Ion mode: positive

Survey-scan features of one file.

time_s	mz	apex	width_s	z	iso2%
969	653.685	1.7e1	4	-	-
969	284.301	1.4e1	4	-	-
969	243.888	3.9e1	7	-	-
969	111.522	3.7e1	16	-	-
969	672.641	2.8e1	6	-	-
969	665.668	1.8e1	4	-	-
969	170.156	1.4e1	3	-	-
969	211.184	8.1e0	4	-	-
970	301.297	5.2e1	4	-	-
970	562.535	3.4e1	7	-	-
970	538.548	2.6e1	6	-	-
970	536.518	2.5e1	16	-	-
970	254.256	2.3e1	4	-	-
970	112.089	1.3e1	5	-	-
970	105.956	1.3e1	6	-	-
970	625.670	1.2e1	3	-	-
970	528.526	1.2e1	7	-	-
970	453.797	9.1e0	3	-	-
970	550.541	3.6e1	5	-	-
970	534.502	2.5e1	7	-	-
970	252.236	2.0e1	3	-	-
970	628.593	1.4e1	5	-	-
970	355.289	1.3e1	6	-	-
970	718.739	1.1e1	4	-	-
971	228.199	3.0e1	4	-	-
971	498.499	1.9e1	3	-	-
971	598.635	1.4e1	6	-	-
971	324.220	1.2e1	3	-	-
971	619.599	2.7e1	7	-	-
971	677.701	1.3e1	6	-	-
972	618.601	3.9e1	6	-	-
972	588.550	2.7e1	6	-	-
972	662.668	2.7e1	9	-	-
972	186.980	2.3e1	4	-	-
972	621.611	2.3e1	4	-	-
972	496.491	1.8e1	5	-	-
972	549.519	1.6e1	6	-	-
972	582.604	3.9e1	10	-	-
972	596.615	3.7e1	5	-	-
972	646.636	3.5e1	22	-	-
972	540.549	3.4e1	8	-	-
972	688.679	2.1e1	6	-	-
972	110.016	7.1e0	5	-	-
973	592.579	4.9e1	4	-	-
973	564.550	3.7e1	5	-	-
973	676.652	2.8e1	5	-	-
973	602.560	2.6e1	16	-	-
973	648.648	2.6e1	6	-	-
973	223.990	2.0e1	9	-	-
973	695.658	1.4e1	3	-	-
973	604.583	4.7e1	14	-	-
973	594.597	4.2e1	9	-	-
973	630.599	3.2e1	4	-	-
973	548.526	3.1e1	8	-	-
973	141.979	3.0e1	5	-	-
973	642.593	2.2e1	3	-	-
973	647.649	2.0e1	7	-	-
973	633.616	1.9e1	3	-	-
973	684.650	1.7e1	4	-	-
973	136.028	1.7e1	4	-	-
973	470.487	1.4e1	3	-	-
973	157.089	9.4e0	5	-	-
974	140.995	2.4e1	5	-	-
974	520.495	2.2e1	4	-	-
974	112.518	2.1e1	5	-	-
974	217.107	1.9e1	6	-	-
974	508.484	1.8e1	5	-	-
974	165.994	7.1e0	5	-	-
974	929.265	6.1e0	4	-	-
974	579.577	2.7e1	8	-	-
974	548.516	2.7e1	6	-	-
974	553.551	2.2e1	7	-	-
975	568.585	5.0e1	8	-	-
975	634.636	4.4e1	14	-	-
975	103.960	2.7e1	17	-	-
975	706.700	1.8e1	5	-	-
975	114.016	1.2e1	3	-	-
975	511.505	9.1e0	5	-	-
975	102.130	3.2e1	14	-	-
975	591.567	2.3e1	5	-	-
975	643.212	2.2e1	3	-	-
976	562.529	2.8e1	5	-	-
976	672.627	1.6e1	4	-	-
976	284.916	1.6e1	4	-	-
976	663.687	1.5e1	5	-	-
976	136.021	1.1e1	9	-	-
976	241.894	1.0e1	4	-	-
976	605.582	3.0e1	9	-	-
976	649.636	2.7e1	5	-	-
976	498.504	2.3e1	4	-	-
976	355.297	1.4e1	3	-	-
976	494.824	1.0e1	4	-	-
977	580.591	4.7e1	6	-	-
977	638.657	3.1e1	5	-	-
977	593.580	2.9e1	10	-	-
977	662.660	2.7e1	4	-	-
977	676.684	2.2e1	3	-	-
977	556.572	1.7e1	5	-	-
977	337.337	4.6e1	4	-	-
977	644.601	2.4e1	5	-	-
